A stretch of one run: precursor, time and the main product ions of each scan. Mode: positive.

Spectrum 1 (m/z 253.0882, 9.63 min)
Peak;m/z;Intensity %
1;195.0367;100
2;116.9685;72
3;59.0634;41
4;253.0892;11
5;134.9785;6
6;114.9525;3
7;152.9886;2
8;88.9380;2

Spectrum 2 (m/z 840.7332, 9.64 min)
Peak;m/z;Intensity %
1;573.4865;100
2;543.4401;44
3;569.4544;42
4;823.6765;38
5;599.5016;25
6;545.4556;22
7;601.5186;19
8;571.4680;13
9;597.4865;9
10;519.4410;8
11;547.4717;7
12;541.4247;5
13;595.4674;5
14;337.2737;5
15;805.6675;5
16;233.1891;5
17;311.2586;4
18;575.5032;2

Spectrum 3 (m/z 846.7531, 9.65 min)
Peak;m/z;Intensity %
1;661.6111;100
2;184.0735;82
3;788.6080;17
4;185.0767;10
5;100.1133;10
6;811.6812;4
7;843.9609;4
8;186.0794;3

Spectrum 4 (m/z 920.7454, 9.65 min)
Peak;m/z;Intensity %
1;920.7498;100
2;603.5319;25
3;575.5024;12
4;885.7819;8
5;775.6645;6
6;493.3864;6
7;465.3540;5
8;491.3708;4
9;601.5150;4
10;903.7951;4
11;573.4851;4
12;507.3691;3
13;757.6306;2
14;503.4078;2
15;621.5411;2
16;735.6346;2
17;764.6345;2
18;605.5469;2
19;505.4173;2
20;577.5162;2
21;861.6252;1
22;475.3763;1

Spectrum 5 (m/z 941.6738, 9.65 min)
Peak;m/z;Intensity %
1;195.0359;100
2;941.6742;69
3;603.5263;6
4;116.9672;6
5;906.8294;5
6;785.5527;4
7;747.5878;4
8;747.6107;3
9;924.7879;3
10;881.7021;3
11;622.5559;3
12;923.8050;2

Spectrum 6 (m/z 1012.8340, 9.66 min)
Peak;m/z;Intensity %
1;1012.8365;100
2;551.5023;21
3;313.2741;21
4;577.5167;10
5;427.3061;8
6;612.5868;5
7;339.2897;5
8;549.4857;5
9;401.2909;3
10;409.2968;3
11;594.5831;3
12;640.6249;2
13;429.3232;2
14;977.8303;2
15;265.2530;2
16;569.5134;2
17;391.2862;2
18;311.2600;2
19;595.5256;1
20;383.2799;1
21;285.2431;1
22;622.6108;1

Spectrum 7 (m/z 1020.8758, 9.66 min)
Peak;m/z;Intensity %
1;1002.8630;100
2;1020.8743;32
3;576.5704;12
4;264.2688;7
5;558.5596;6

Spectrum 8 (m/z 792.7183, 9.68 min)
Peak;m/z;Intensity %
1;521.4471;100
2;520.4443;90
3;494.4286;62
4;549.4788;58
5;495.4316;54
6;493.4191;53
7;575.4938;52
8;548.4741;44
9;519.4368;43
10;547.4642;42
11;577.5081;39
12;603.5226;37
13;492.4120;37
14;574.4895;34
15;775.6710;28
16;576.5053;26
17;546.4576;22
18;602.5202;16
19;518.4302;14
20;491.4089;13
21;523.4658;9
22;605.5428;9

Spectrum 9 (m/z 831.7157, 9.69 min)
Peak;m/z;Intensity %
1;831.7117;100
2;59.0632;17
3;690.6439;13
4;184.0743;3
5;395.4078;2
6;814.6632;1
7;394.4052;1
8;339.2906;1
9;340.2924;1
10;829.0400;1
11;689.6439;1
12;716.6607;1

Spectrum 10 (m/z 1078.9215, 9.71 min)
Peak;m/z;Intensity %
1;1078.9092;100
2;1060.8933;14
3;394.4052;12
4;1002.8616;9
5;587.5354;5
6;264.2685;3
7;612.6050;3
8;576.5713;1
9;1020.8668;1
10;392.3861;1
11;614.6196;1
12;812.6630;1
13;884.7178;1
14;427.3060;1
15;600.5947;1
16;1020.9111;1
17;630.6127;1
18;636.6178;1
19;1062.8745;1

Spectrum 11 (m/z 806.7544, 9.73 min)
Peak;m/z;Intensity %
1;691.6533;100
2;535.4614;80
3;534.4596;75
4;100.1133;40
5;548.4780;29
6;562.4939;27
7;184.0720;26
8;508.4416;25
9;746.6018;23
10;507.4376;23
11;575.4901;21
12;549.4703;21
13;509.4442;20
14;789.6929;19
15;574.4904;16
16;602.5250;15
17;533.4579;14
18;521.4486;13
19;603.5233;12
20;547.4807;11
21;59.0631;9
22;561.4855;9

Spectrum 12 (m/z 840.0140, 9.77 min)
Peak;m/z;Intensity %
1;821.6526;100
2;821.7078;36
3;184.0742;34
4;762.5069;31
5;774.5541;26
6;543.4428;21
7;573.4879;20
8;823.6781;17
9;822.7561;17
10;541.4193;15
11;566.5004;14
12;780.5472;11
13;659.6617;11
14;656.6005;11
15;780.6471;10
16;551.4966;10
17;656.6307;9
18;780.6321;9
19;627.0067;8
20;579.5120;8
21;565.5148;8
22;552.5145;8

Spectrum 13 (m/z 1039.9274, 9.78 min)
Peak;m/z;Intensity %
1;1021.8785;100
2;603.5880;11
3;621.5999;10
4;602.5854;7
5;620.5963;5
6;264.2690;4
7;1022.8877;3
8;845.6770;2

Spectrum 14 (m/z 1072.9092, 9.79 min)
Peak;m/z;Intensity %
1;1072.9043;100
2;1054.8959;55
3;628.6008;13
4;630.6167;5
5;264.2684;4
6;624.6268;4
7;646.6086;4
8;610.5908;2
9;606.6151;2
10;612.6058;2
11;427.3042;1

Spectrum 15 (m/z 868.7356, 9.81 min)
Peak;m/z;Intensity %
1;597.4831;100
2;868.7310;96
3;571.4677;93
4;573.4827;93
5;851.7065;88
6;599.4993;22
7;833.6976;17
8;261.2214;14
9;865.9478;7
10;569.4536;6
11;263.2366;6
12;337.2733;6
13;317.2482;6
14;311.2578;5
15;575.5002;5
16;237.2211;4
17;523.4485;4
18;243.2109;3
19;601.5145;3
20;335.2575;3
21;135.1172;3
22;615.4952;2

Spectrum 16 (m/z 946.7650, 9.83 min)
Peak;m/z;Intensity %
1;946.7690;100
2;888.7365;13
3;601.5157;12
4;493.3882;8
5;491.3741;7
6;801.6801;6
7;603.5279;4
8;783.6560;4
9;790.6599;3
10;911.8063;3
11;503.4098;3
12;501.3904;3
13;195.0346;3
14;629.5468;3
15;803.6993;2
16;533.4197;2
17;599.5026;2
18;631.5635;2
19;746.6345;2
20;647.5527;2
21;761.6627;2
22;465.3899;2

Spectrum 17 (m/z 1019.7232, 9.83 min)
Peak;m/z;Intensity %
1;195.0363;100
2;1019.7260;84
3;116.9678;4

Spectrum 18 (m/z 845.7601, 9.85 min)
Peak;m/z;Intensity %
1;184.0736;100
2;828.7088;87
3;574.4866;69
4;576.5024;65
5;548.4711;56
6;573.4823;42
7;575.4988;38
8;547.4661;33
9;546.4579;33
10;572.4736;17
11;545.4531;17
12;549.4812;14
13;600.5021;13
14;550.4811;12
15;185.0764;12
16;602.5164;9
17;660.6019;8
18;599.4972;8
19;810.6927;8
20;577.5045;7
21;571.4698;7
22;601.5088;7

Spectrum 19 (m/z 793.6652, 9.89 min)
Peak;m/z;Intensity %
1;522.4557;100
2;548.4724;82
3;521.4534;73
4;520.4419;51
5;576.5040;49
6;547.4697;47
7;550.4885;45
8;494.4271;39
9;519.4386;30
10;496.4421;27
11;493.4236;26
12;549.4849;21
13;575.5012;20
14;495.4396;17
15;604.5355;11
16;776.6810;11
17;578.5195;4
18;791.1589;4
19;237.2203;3
20;603.5320;3

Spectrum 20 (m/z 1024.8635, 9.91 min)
Peak;m/z;Intensity %
1;1006.8879;100
2;624.6282;17
3;606.6099;13
4;427.3021;9
5;563.5380;7
6;605.6044;6
7;596.5978;6
8;581.5496;5
9;265.2694;4
10;578.5856;4
11;313.2749;4
12;264.2676;4
13;604.6034;2
14;195.0356;2
15;1005.8875;2
16;830.6489;2

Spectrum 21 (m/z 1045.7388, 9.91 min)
Peak;m/z;Intensity %
1;195.0358;100
2;1045.7410;73
3;851.7053;6
4;116.9688;5
5;819.7159;3
6;851.6765;3

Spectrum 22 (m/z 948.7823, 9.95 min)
Peak;m/z;Intensity %
1;948.7827;100
2;603.5328;16
3;493.3870;15
4;601.5184;10
5;503.4084;8
6;803.6968;7
7;491.3734;6
8;509.3832;4
9;507.3674;4
10;505.4245;3
11;785.6605;3
12;792.6653;3
13;763.6625;3
14;465.3915;3
15;761.6423;2
16;533.4196;2
17;617.5112;2
18;790.6506;2
19;463.3788;2
20;677.5555;2
21;449.3616;1
22;504.4123;1

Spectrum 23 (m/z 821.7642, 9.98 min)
Peak;m/z;Intensity %
1;549.4775;100
2;550.4813;82
3;548.4714;71
4;576.4980;49
5;575.4927;43
6;523.4614;42
7;522.4542;38
8;547.4631;34
9;524.4648;33
10;521.4478;26
11;577.5083;24
12;578.5104;23
13;804.7054;23
14;574.4889;20
15;520.4438;11
16;546.4586;10
17;604.5284;9
18;551.4928;8
19;603.5218;7
20;552.4936;6
21;525.4758;4
22;606.5399;3

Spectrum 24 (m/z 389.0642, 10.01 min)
Peak;m/z;Intensity %
1;195.0369;100
2;116.9690;31
3;371.0549;17
4;134.9790;4
5;389.0652;4

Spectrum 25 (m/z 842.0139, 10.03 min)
Peak;m/z;Intensity %
1;184.0745;100
2;600.5278;6
3;823.7125;5
4;601.5537;5
5;782.6245;4
6;575.5084;3
7;601.5302;2

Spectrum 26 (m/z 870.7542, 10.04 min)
Peak;m/z;Intensity %
1;573.4820;100
2;599.4971;99
3;853.7189;94
4;870.7442;52
5;571.4676;48
6;575.4966;41
7;601.5104;24
8;835.7131;21
9;597.4851;18
10;263.2373;14
11;261.2223;11
12;337.2743;10
13;867.9597;9
14;311.2587;8
15;575.0544;6
16;237.2215;6
17;245.2271;5
18;601.1054;5
19;574.4926;4
20;319.2637;4
21;574.8519;3
22;525.4646;3

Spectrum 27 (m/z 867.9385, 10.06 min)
Peak;m/z;Intensity %
1;561.4859;100
2;535.4705;73
3;547.4705;70
4;573.4881;68
5;533.4630;37
6;575.5056;35
7;808.5758;16
8;589.5253;15
9;559.4675;12
10;587.4952;11
11;577.5226;10
12;589.4968;8
13;601.5218;7
14;184.0744;6
15;545.4477;6
16;237.2250;6
17;593.4993;6
18;337.2721;5
19;219.2082;5
20;850.7428;5
21;797.7119;5
22;683.5789;5

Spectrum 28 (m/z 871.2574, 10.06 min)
Peak;m/z;Intensity %
1;573.4828;100
2;599.4985;88
3;575.4992;41
4;574.4880;33
5;853.7231;33
6;571.4695;32
7;600.5046;29
8;854.7269;22
9;597.4856;18
10;576.5040;13
11;601.5153;11
12;572.4735;10
13;598.4890;6
14;835.7131;5
15;263.2369;5
16;261.2211;5
17;602.5185;3
18;337.2729;3
19;836.7159;3
20;311.2574;3
21;237.2213;2

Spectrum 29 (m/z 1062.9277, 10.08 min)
Peak;m/z;Intensity %
1;1044.9104;100
2;1062.9225;57
3;618.6122;18
4;264.2677;6
5;600.6058;5
6;427.3099;3
7;636.6252;2

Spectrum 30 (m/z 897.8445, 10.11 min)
Peak;m/z;Intensity %
1;880.7394;100
2;600.5013;98
3;599.4984;74
4;598.4874;63
5;602.5179;59
6;601.5162;43
7;597.4846;42
8;862.7318;16
9;261.2213;8
10;263.2368;7
11;894.8896;7
12;337.2736;6
13;626.5178;4
14;339.2895;4
15;262.2248;4
16;264.2409;3
17;604.5323;3
18;574.4891;3
19;317.2473;3
20;245.2262;3
21;338.2772;3
22;879.7386;2

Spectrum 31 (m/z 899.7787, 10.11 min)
Peak;m/z;Intensity %
1;899.7734;100
2;602.5142;39
3;601.5091;38
4;882.7513;37
5;600.5021;32
6;599.4960;18
7;603.5226;12
8;604.5268;9
9;598.4857;7
10;864.7368;4
11;597.4841;2
12;263.2354;1
13;896.8981;1
14;881.7509;1
15;59.0631;1
16;339.2848;1
17;264.2404;1
18;184.0741;1
19;262.2245;1
20;261.2198;1

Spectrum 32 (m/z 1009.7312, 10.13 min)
Peak;m/z;Intensity %
1;1009.7291;100
2;195.0363;76
3;815.6981;59
4;851.6924;16
5;851.7250;11
6;184.0744;10
7;815.6429;6
8;820.7491;6
9;116.9696;4
10;875.7210;3
11;821.7415;2
12;180.0826;2
13;207.0738;2
14;827.6818;2
15;206.1558;2
16;813.6915;2

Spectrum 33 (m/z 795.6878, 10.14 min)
Peak;m/z;Intensity %
1;522.4591;100
2;550.4903;96
3;524.4749;70
4;521.4557;57
5;549.4871;45
6;523.4705;38
7;496.4439;25
8;578.5215;24
9;495.4406;15
10;552.5062;13
11;577.5159;9
12;551.5013;5
13;778.7026;3

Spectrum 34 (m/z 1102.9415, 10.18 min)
Peak;m/z;Intensity %
1;1102.9445;100
2;1084.9460;86
3;658.6475;10
4;264.2682;4
5;1058.9292;3
6;640.6369;2
7;630.6150;2

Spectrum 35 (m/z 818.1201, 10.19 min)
Peak;m/z;Intensity %
1;184.0727;100
2;760.6014;28
3;633.5803;26
4;186.0772;11
5;185.0742;10
6;547.4776;8
7;573.4769;5
8;633.5976;4
9;547.4915;3
10;521.4672;3
11;125.0003;3
12;184.1001;3
13;392.2923;3
14;799.7411;2

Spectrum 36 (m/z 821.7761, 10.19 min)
Peak;m/z;Intensity %
1;550.4899;100
2;548.4756;86
3;576.5067;67
4;549.4872;62
5;547.4722;50
6;522.4604;39
7;524.4756;32
8;575.5036;32
9;521.4575;23
10;523.4727;19
11;578.5222;14
12;804.7144;8
13;577.5184;6
14;604.5371;5
15;819.1031;4
16;237.2228;3

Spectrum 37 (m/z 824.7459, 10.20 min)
Peak;m/z;Intensity %
1;824.7516;100
2;550.4860;25
3;551.4882;22
4;552.4982;17
5;549.4779;14
6;548.4731;11
7;578.5123;11
8;553.5012;9
9;524.4727;9
10;576.5012;7
11;523.4609;6
12;547.4702;6
13;579.5200;6
14;577.5099;5
15;525.4727;5
16;522.4593;5
17;526.4790;5
18;527.4739;4
19;521.4587;3
20;581.5281;2
21;807.7307;2
22;575.4920;2

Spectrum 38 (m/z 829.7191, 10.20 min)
Peak;m/z;Intensity %
1;829.7250;100
2;573.4847;13
3;575.5035;11
4;811.7115;7
5;547.4695;5
6;601.5152;3
7;549.4890;3
8;517.4586;1
9;184.0725;1
10;499.4424;1
11;313.2754;1
12;521.4413;1
13;631.6192;1
14;826.6928;1
15;499.4721;1
16;555.4737;1

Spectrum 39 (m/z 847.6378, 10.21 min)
Peak;m/z;Intensity %
1;576.5024;100
2;575.4993;82
3;574.4882;77
4;550.4875;70
5;548.4734;65
6;549.4851;59
7;573.4855;58
8;547.4702;52
9;602.5208;44
10;830.7289;37
11;601.5180;21
12;604.5362;9
13;845.0369;7
14;263.2382;7
15;812.7170;6
16;578.5186;6
17;237.2222;5
18;603.5331;4
19;264.2417;3
20;311.2594;3
21;577.5184;3
22;313.2751;3

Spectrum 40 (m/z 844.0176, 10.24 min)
Peak;m/z;Intensity %
1;184.0737;100
2;545.4630;4
3;544.5417;4
4;185.0786;3
5;659.5826;2
6;547.4737;2
7;808.6597;2

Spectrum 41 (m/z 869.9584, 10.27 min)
Peak;m/z;Intensity %
1;184.0741;100
2;537.4778;47
3;535.4804;26
4;602.5146;20
5;563.5249;19
6;549.4729;19
7;597.4795;15
8;573.4855;10
9;535.4332;9
10;207.9945;9
11;339.2796;4
12;185.0786;3

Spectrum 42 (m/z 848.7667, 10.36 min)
Peak;m/z;Intensity %
1;549.4832;100
2;577.5129;96
3;575.4985;89
4;603.5302;54
5;848.7623;44
6;831.7404;22
7;551.5036;21
8;551.0226;8
9;265.2533;8
10;846.0490;7
11;577.0739;7
12;237.2219;5
13;579.0951;5
14;239.2375;5
15;313.2744;4
16;339.2901;4
17;547.4700;4
18;550.4724;4
19;573.6621;3
20;578.5312;3
21;576.5103;3
22;547.7325;3

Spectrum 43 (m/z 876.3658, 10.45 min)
Peak;m/z;Intensity %
1;576.5054;100
2;602.5217;62
3;577.5125;52
4;578.5208;51
5;575.5030;50
6;604.5371;38
7;603.5291;33
8;601.5181;25
9;579.5250;15
10;605.5409;12
11;858.7599;10
12;859.7629;6
13;265.2538;3
14;263.2383;2

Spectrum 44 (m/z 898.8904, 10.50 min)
Peak;m/z;Intensity %
1;601.5173;100
2;599.5025;74
3;881.7582;34
4;577.5183;15
5;603.5322;12
6;184.0742;12
7;625.5204;5
8;575.5052;4
9;863.7412;3
10;339.2894;2
11;551.4996;2

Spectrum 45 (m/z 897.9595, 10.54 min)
Peak;m/z;Intensity %
1;589.5146;100
2;603.5284;91
3;601.5161;87
4;591.5297;65
5;575.5018;61
6;617.5459;60
7;600.5009;47
8;615.5347;41
9;599.4991;32
10;880.7323;16
11;573.4958;15
12;602.5126;14
13;597.4803;14
14;561.4760;13
15;339.2907;12
16;587.5008;12
17;265.2525;12
18;184.0742;12
19;880.7661;10
20;602.5305;10
21;862.7972;10
22;871.7906;9

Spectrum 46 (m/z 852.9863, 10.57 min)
Peak;m/z;Intensity %
1;579.5213;100
2;578.5188;91
3;553.5069;58
4;552.5043;57
5;577.5165;42
6;551.5005;26
7;835.7609;4
8;550.4899;3
9;850.0634;3
10;581.5346;2
11;239.2369;2
12;580.5361;2

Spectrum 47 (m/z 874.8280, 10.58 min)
Peak;m/z;Intensity %
1;575.5001;100
2;601.5162;77
3;577.5159;67
4;603.5320;44
5;857.7560;15
6;689.6408;4
7;573.4847;4
8;263.2368;3
9;839.7415;3
10;265.2526;3
11;871.9712;2
12;184.0739;2
13;339.2895;2

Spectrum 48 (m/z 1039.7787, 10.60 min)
Peak;m/z;Intensity %
1;845.6776;100
2;881.7522;84
3;195.0356;39
4;844.6718;12
5;184.0697;9
6;851.7952;8
7;986.7347;8
8;844.7161;6
9;877.8267;5
10;578.5252;4
11;877.7695;3
12;876.7955;3
13;843.0629;3
14;116.9661;2
15;1005.7379;2
16;181.1720;2

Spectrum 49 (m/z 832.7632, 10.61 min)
Peak;m/z;Intensity %
1;535.5099;100
2;561.5234;95
3;832.7636;67
4;815.7454;27
5;573.4806;21
6;559.5123;17
7;533.4948;17
8;537.5152;14
9;547.4884;8
10;559.4909;7
11;717.6735;7
12;587.5373;7
13;691.6481;6
14;184.0728;6
15;589.5654;6
16;815.7809;6
17;647.5976;5
18;573.5211;4
19;575.5084;4
20;537.5367;4
21;717.6489;3
22;561.4819;3

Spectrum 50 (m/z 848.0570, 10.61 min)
Peak;m/z;Intensity %
1;575.5030;100
2;574.4852;47
3;550.4996;33
4;576.4988;31
5;548.4684;30
6;789.6142;29
7;602.5198;27
8;547.4759;22
9;549.4930;20
10;577.5106;19
11;184.0758;18
12;576.5206;17
13;573.4833;15
14;550.4830;11
15;662.6243;11
16;662.6043;9
17;830.7378;6
18;464.1776;4
19;549.4785;3

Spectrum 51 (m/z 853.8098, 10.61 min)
Peak;m/z;Intensity %
1;579.5242;100
2;580.5269;86
3;578.5206;53
4;553.5088;42
5;554.5115;32
6;552.5050;28
7;577.5143;11
8;551.4998;8
9;836.7589;2

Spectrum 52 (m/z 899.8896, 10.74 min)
Peak;m/z;Intensity %
1;602.5225;100
2;600.5056;68
3;882.7634;48
4;601.5180;48
5;617.5498;44
6;603.5311;41
7;591.5294;38
8;599.4995;34
9;577.5159;29
10;184.0726;15
11;575.5070;14
12;619.5656;13
13;605.5493;13
14;604.5355;10
15;589.5155;9
16;265.2510;7
17;593.5452;7
18;563.5010;5
19;339.2826;4
20;896.8749;4
21;263.2361;3
22;890.8066;3

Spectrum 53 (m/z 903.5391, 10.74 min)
Peak;m/z;Intensity %
1;603.5296;100
2;604.5334;90
3;606.5482;22
4;602.5211;22
5;886.7903;21
6;605.5522;17
7;601.5173;15
8;265.2529;6
9;576.5051;5
10;630.5514;5
11;900.9154;5
12;339.2898;4
13;575.5021;4
14;606.1434;3
15;632.5665;3
16;629.5485;3
17;868.7808;3
18;266.2566;3
19;340.2929;2
20;885.7844;2

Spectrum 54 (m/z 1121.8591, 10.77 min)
Peak;m/z;Intensity %
1;237.0830;100
2;1121.8617;20
3;195.0361;18
4;1104.0032;5
5;1104.9447;3
6;927.7557;3
7;486.3058;2
8;116.9681;2
9;916.8237;2

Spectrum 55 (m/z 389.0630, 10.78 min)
Peak;m/z;Intensity %
1;195.0363;100
2;116.9687;29
3;371.0539;18
4;389.0653;5
5;134.9790;5
6;152.9893;2

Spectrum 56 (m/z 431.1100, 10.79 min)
Peak;m/z;Intensity %
1;237.0832;100
2;195.0363;72
3;116.9681;17
4;431.1119;8
5;134.9785;4

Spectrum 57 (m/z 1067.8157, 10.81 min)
Peak;m/z;Intensity %
1;873.7095;100
2;195.0359;51
3;872.7024;9
4;909.7823;7
5;184.0725;7
6;116.9685;3

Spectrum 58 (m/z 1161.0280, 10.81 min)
Peak;m/z;Intensity %
1;1143.0194;100
2;1161.0294;62
3;630.6156;13
4;612.6082;5
5;264.2686;3
6;648.6255;2
7;632.6339;2

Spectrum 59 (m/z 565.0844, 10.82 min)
Peak;m/z;Intensity %
1;371.0544;100
2;195.0363;27
3;329.0077;14
4;565.0822;7
5;310.9972;5
6;116.9689;4
7;353.0433;3
8;268.9502;3

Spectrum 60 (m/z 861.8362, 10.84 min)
Peak;m/z;Intensity %
1;564.5422;100
2;562.5267;60
3;563.5389;53
4;844.7827;38
5;561.5245;35
6;590.5583;30
7;588.5427;22
8;602.5223;16
9;589.5518;12
10;587.5417;11
11;576.5053;10
12;601.5189;7
13;605.5488;6
14;575.5036;5
15;577.5148;5
16;579.5387;5
17;574.4890;4
18;676.6307;2
19;573.4929;2

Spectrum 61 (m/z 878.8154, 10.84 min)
Peak;m/z;Intensity %
1;605.5443;100
2;577.5136;98
3;579.5283;89
4;878.8081;52
5;551.5015;23
6;607.5573;9
7;549.4864;8
8;861.7879;7
9;875.9934;6
10;265.2530;5
11;239.2372;4
12;578.5243;4
13;633.5786;4
14;603.6113;3
15;267.2683;3
16;575.6694;3
17;607.1589;2
18;341.3048;2
19;313.2732;2

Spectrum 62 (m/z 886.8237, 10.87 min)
Peak;m/z;Intensity %
1;589.5531;100
2;587.5369;63
3;869.7907;34
4;601.5139;20
5;184.0728;16
6;591.5682;9
7;599.5007;7
8;613.5517;4
9;615.5702;4
10;563.5394;4
11;537.5239;3
12;603.5327;2

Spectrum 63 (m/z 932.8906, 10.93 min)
Peak;m/z;Intensity %
1;633.5699;100
2;632.5666;91
3;604.5360;59
4;605.5394;58
5;603.5287;39
6;631.5627;38
7;635.5868;24
8;634.5845;21
9;602.5214;21
10;915.8256;20
11;601.5167;7
12;630.5499;6
13;929.8539;4
14;661.6016;3
15;659.5898;3
16;576.5058;3
17;577.5070;3
18;660.6005;2
19;897.8132;2
20;265.2520;2

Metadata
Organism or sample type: Mus musculus
Sample: genotype: db/+ heterozygote; method: QTOF positive mode; material: sciatic nerve; strain: BKS (C57BLKS/J); time: 36 weeks of age; treatment: control diet
Dataset: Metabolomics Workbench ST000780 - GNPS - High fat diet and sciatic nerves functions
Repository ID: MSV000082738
